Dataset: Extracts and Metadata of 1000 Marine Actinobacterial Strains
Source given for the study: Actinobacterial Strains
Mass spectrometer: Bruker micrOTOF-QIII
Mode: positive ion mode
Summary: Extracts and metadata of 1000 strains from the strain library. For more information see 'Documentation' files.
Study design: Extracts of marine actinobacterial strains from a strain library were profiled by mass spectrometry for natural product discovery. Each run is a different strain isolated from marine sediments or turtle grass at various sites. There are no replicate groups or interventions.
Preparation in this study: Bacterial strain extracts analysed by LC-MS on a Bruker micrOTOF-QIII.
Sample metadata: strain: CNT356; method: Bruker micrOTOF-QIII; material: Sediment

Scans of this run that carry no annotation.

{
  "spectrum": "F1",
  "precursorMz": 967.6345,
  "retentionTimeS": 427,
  "x": [226.948,347.096,362.925,430.912,523.326,524.326,685.378,686.390,687.382,805.580,806.591,807.584,967.633],
  "intensity": [360,240,151,281,886,215,2761,842,221,817,554,134,9999]
}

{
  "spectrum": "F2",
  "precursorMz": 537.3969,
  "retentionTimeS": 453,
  "x": [369.209,537.395],
  "intensity": [69,9999]
}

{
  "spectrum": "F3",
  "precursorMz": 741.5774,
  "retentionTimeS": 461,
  "x": [169.050,226.948,414.294,442.286,459.320,460.321,477.328,613.513,614.518,696.543,697.554,724.555,725.545,741.574],
  "intensity": [168,95,134,263,1780,690,85,134,98,250,183,174,146,9999]
}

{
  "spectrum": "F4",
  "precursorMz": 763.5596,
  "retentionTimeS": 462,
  "x": [226.951,463.289,464.283,481.298,482.303,483.300,763.557],
  "intensity": [757,349,615,6967,2079,345,9999]
}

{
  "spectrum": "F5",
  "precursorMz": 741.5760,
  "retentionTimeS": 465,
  "x": [459.317,460.321,696.542,741.572],
  "intensity": [2597,682,314,9999]
}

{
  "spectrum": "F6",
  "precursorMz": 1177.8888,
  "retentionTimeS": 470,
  "x": [515.444,685.437,686.441,687.442],
  "intensity": [374,9999,3891,1184]
}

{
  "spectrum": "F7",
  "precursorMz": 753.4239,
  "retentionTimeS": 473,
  "x": [685.436,686.438,687.441],
  "intensity": [9999,5004,1049]
}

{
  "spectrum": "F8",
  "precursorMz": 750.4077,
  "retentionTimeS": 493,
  "x": [387.206,653.326,693.349,694.356,695.352,709.381,710.383,711.382,712.387,713.386],
  "intensity": [251,218,976,605,550,9999,5112,5454,1260,213]
}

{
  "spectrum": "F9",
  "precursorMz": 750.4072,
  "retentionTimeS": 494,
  "x": [653.321,693.348,694.352,695.346,696.349,709.383,710.385,711.381,712.382],
  "intensity": [322,1024,655,457,208,9999,5292,5551,1361]
}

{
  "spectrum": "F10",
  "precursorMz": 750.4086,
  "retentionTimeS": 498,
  "x": [653.318,693.348,694.352,695.351,709.380,710.384,711.380,712.382],
  "intensity": [256,777,520,358,9999,4677,5439,1299]
}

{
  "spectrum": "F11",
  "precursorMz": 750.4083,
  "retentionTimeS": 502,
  "x": [653.324,693.351,694.352,695.348,709.379,710.384,711.379,712.382],
  "intensity": [224,1006,450,429,9999,4311,4653,892]
}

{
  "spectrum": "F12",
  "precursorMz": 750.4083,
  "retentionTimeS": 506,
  "x": [615.489,653.322,693.348,694.351,695.352,696.351,709.379,710.385,711.379,712.383,713.385],
  "intensity": [318,352,1121,476,508,210,9999,4453,4738,1473,315]
}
